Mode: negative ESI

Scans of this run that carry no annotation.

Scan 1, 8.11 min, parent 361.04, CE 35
Product m/z	rel. int.
133.03	0.03
154.95	0.02
266.89	0.02
328.87	1.00
329.92	0.08

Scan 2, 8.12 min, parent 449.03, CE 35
Product m/z	rel. int.
173.05	0.02
205.02	0.04
384.86	0.21
416.18	0.07
416.87	1.00
417.94	0.09

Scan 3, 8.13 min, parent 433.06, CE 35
Product m/z	rel. int.
368.90	0.18
369.91	0.02
400.88	1.00
401.92	0.10

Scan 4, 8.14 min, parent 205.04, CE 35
Product m/z	rel. int.
110.95	0.08
172.88	1.00

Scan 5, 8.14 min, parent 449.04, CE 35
Product m/z	rel. int.
172.96	0.02
205.02	0.04
384.78	0.17
416.79	1.00
417.85	0.12

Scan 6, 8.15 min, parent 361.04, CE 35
Product m/z	rel. int.
132.91	0.03
267.00	0.02
328.27	0.09
328.90	1.00
330.02	0.10

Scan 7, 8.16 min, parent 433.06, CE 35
Product m/z	rel. int.
368.85	0.21
369.96	0.03
400.89	1.00
401.97	0.13

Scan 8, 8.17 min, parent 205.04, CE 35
Product m/z	rel. int.
110.92	0.12
172.88	1.00

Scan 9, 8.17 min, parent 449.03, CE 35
Product m/z	rel. int.
204.96	0.05
384.82	0.19
416.75	1.00
417.85	0.08

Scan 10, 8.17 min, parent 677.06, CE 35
Product m/z	rel. int.
432.95	0.03
438.82	0.11
454.92	0.03
470.82	1.00
644.70	0.04

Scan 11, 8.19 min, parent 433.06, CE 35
Product m/z	rel. int.
368.94	0.18
400.89	1.00
401.99	0.13

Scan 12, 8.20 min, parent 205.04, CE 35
Product m/z	rel. int.
111.00	0.17
172.90	1.00

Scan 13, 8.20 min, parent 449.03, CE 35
Product m/z	rel. int.
172.96	0.02
204.90	0.06
384.88	0.18
414.81	0.02
416.77	1.00
417.84	0.07

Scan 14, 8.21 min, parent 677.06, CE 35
Product m/z	rel. int.
432.98	0.04
438.81	0.12
454.96	0.03
470.75	1.00
644.86	0.03

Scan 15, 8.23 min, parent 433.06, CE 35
Product m/z	rel. int.
205.05	0.02
368.89	0.17
370.01	0.02
400.84	1.00
401.93	0.12

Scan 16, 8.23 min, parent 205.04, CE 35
Product m/z	rel. int.
110.90	0.28
172.90	1.00

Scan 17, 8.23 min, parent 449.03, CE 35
Product m/z	rel. int.
204.93	0.08
384.92	0.16
416.74	1.00
417.84	0.12

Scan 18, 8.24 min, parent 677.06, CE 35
Product m/z	rel. int.
432.97	0.04
438.78	0.14
455.01	0.03
470.79	1.00
644.71	0.03

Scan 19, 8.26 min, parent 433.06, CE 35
Product m/z	rel. int.
204.98	0.05
226.84	0.03
368.85	0.16
369.91	0.02
400.86	1.00
401.94	0.11

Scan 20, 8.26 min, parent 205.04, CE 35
Product m/z	rel. int.
110.94	0.43
111.93	0.02
143.03	0.03
172.82	1.00

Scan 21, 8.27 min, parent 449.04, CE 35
Product m/z	rel. int.
204.99	0.12
384.89	0.14
416.79	1.00
417.83	0.06

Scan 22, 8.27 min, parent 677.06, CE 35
Product m/z	rel. int.
433.02	0.06
438.86	0.11
454.98	0.03
470.88	1.00
644.73	0.04

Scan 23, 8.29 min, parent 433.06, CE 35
Product m/z	rel. int.
204.99	0.06
226.91	0.02
368.88	0.15
400.87	1.00
401.96	0.12

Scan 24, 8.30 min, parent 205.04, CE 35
Product m/z	rel. int.
110.90	0.48
143.06	0.05
172.87	1.00

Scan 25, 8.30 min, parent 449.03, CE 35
Product m/z	rel. int.
172.95	0.02
204.93	0.13
384.81	0.12
416.75	1.00
417.75	0.08

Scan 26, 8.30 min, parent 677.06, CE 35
Product m/z	rel. int.
432.98	0.09
438.82	0.10
454.89	0.04
470.78	1.00
644.74	0.03

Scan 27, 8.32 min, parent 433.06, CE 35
Product m/z	rel. int.
205.03	0.06
227.00	0.03
368.89	0.13
400.86	1.00
402.00	0.11

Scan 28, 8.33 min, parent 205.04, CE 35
Product m/z	rel. int.
110.92	0.54
112.01	0.04
143.07	0.05
172.88	1.00
174.00	0.02

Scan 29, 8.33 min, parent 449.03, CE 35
Product m/z	rel. int.
204.94	0.21
384.88	0.13
414.82	0.05
416.75	1.00
417.91	0.05

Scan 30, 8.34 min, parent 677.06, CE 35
Product m/z	rel. int.
432.96	0.08
438.86	0.11
455.03	0.04
470.83	1.00
644.61	0.04

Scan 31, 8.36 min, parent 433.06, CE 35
Product m/z	rel. int.
205.01	0.09
226.97	0.02
368.87	0.11
400.89	1.00
401.88	0.13

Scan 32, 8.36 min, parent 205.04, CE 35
Product m/z	rel. int.
110.90	0.59
112.02	0.04
143.03	0.06
172.92	1.00
173.99	0.03

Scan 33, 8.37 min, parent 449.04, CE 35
Product m/z	rel. int.
172.94	0.04
204.91	0.20
384.82	0.12
415.63	0.03
416.76	1.00
417.77	0.14

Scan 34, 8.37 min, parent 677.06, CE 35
Product m/z	rel. int.
432.93	0.10
438.78	0.11
454.81	0.05
470.89	1.00
644.75	0.03

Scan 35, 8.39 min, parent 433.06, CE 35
Product m/z	rel. int.
204.93	0.11
227.05	0.02
368.89	0.11
400.85	1.00
401.88	0.12

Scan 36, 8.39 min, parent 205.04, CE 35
Product m/z	rel. int.
110.92	0.67
111.95	0.03
143.05	0.06
172.91	1.00
173.92	0.03

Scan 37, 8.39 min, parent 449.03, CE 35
Product m/z	rel. int.
172.95	0.03
204.92	0.24
384.78	0.11
414.80	0.03
416.75	1.00
417.87	0.09
431.93	0.02

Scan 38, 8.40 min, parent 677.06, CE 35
Product m/z	rel. int.
432.93	0.10
438.83	0.11
454.85	0.07
455.83	0.02
470.81	1.00
644.45	0.04

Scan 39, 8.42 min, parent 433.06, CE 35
Product m/z	rel. int.
204.97	0.12
226.93	0.03
368.98	0.09
400.84	1.00
401.91	0.11

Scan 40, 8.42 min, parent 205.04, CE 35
Product m/z	rel. int.
110.91	0.63
111.98	0.03
142.94	0.06
172.84	1.00
173.93	0.03

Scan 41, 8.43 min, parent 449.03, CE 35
Product m/z	rel. int.
172.94	0.02
204.94	0.26
345.90	0.03
384.78	0.10
402.06	0.02
414.84	0.04
416.81	1.00
417.78	0.10
431.91	0.02

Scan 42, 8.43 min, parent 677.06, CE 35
Product m/z	rel. int.
432.91	0.13
438.90	0.10
455.00	0.11
455.97	0.02
456.85	0.02
470.80	1.00
644.59	0.06

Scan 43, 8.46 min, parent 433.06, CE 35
Product m/z	rel. int.
204.88	0.12
226.93	0.03
368.90	0.11
400.84	1.00
401.85	0.12

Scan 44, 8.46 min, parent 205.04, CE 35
Product m/z	rel. int.
110.90	0.76
112.04	0.04
143.01	0.07
172.99	1.00
174.00	0.04

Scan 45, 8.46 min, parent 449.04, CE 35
Product m/z	rel. int.
172.96	0.03
191.04	0.02
204.97	0.30
330.85	0.02
345.87	0.03
384.78	0.09
401.95	0.03
405.83	0.02
414.79	0.05
416.71	1.00
417.82	0.12
430.86	0.02
431.84	0.04

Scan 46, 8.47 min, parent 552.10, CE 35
Product m/z	rel. int.
345.96	1.00
347.04	0.02

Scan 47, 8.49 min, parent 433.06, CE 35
Product m/z	rel. int.
204.96	0.13
226.92	0.03
369.00	0.09
400.88	1.00
402.00	0.10

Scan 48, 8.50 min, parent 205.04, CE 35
Product m/z	rel. int.
110.89	0.72
112.01	0.04
142.99	0.06
172.87	1.00
174.02	0.04

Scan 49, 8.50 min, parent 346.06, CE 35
Product m/z	rel. int.
150.95	0.11
191.04	0.08
192.94	0.04
210.87	1.00
212.03	0.02
270.93	0.03
277.07	0.02
299.03	0.05
314.08	0.03
314.99	0.05
326.89	0.05
328.88	0.04

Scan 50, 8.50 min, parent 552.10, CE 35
Product m/z	rel. int.
346.00	1.00
347.02	0.03

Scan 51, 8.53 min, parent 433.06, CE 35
Product m/z	rel. int.
191.00	0.02
204.97	0.17
226.92	0.03
368.91	0.08
400.83	1.00
401.91	0.13

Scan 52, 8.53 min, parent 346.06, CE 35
Product m/z	rel. int.
151.01	0.10
190.87	0.08
193.01	0.08
210.94	1.00
211.97	0.06
213.01	0.02
228.78	0.02
249.09	0.02
286.69	0.03
298.95	0.05
314.71	0.06
328.94	0.03

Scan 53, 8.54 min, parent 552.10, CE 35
Product m/z	rel. int.
346.00	1.00

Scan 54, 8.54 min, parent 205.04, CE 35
Product m/z	rel. int.
110.88	0.76
112.01	0.04
143.03	0.07
172.89	1.00
174.02	0.05

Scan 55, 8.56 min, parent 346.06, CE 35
Product m/z	rel. int.
151.00	0.09
191.02	0.05
192.95	0.05
210.92	1.00
211.96	0.05
270.90	0.03
298.95	0.05
300.84	0.05
314.80	0.04
326.89	0.03

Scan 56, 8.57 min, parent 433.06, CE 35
Product m/z	rel. int.
190.94	0.02
205.04	0.17
226.82	0.02
368.93	0.09
400.89	1.00
402.01	0.11

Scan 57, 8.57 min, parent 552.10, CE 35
Product m/z	rel. int.
345.96	1.00

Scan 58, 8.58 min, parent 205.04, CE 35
Product m/z	rel. int.
110.91	0.80
111.99	0.03
143.02	0.08
172.83	1.00
173.93	0.04

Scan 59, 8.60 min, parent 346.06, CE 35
Product m/z	rel. int.
150.98	0.12
191.03	0.04
192.82	0.09
210.96	1.00
211.87	0.04
276.92	0.02
278.40	0.02
299.89	0.06
326.98	0.03

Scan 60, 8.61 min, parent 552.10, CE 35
Product m/z	rel. int.
346.01	1.00
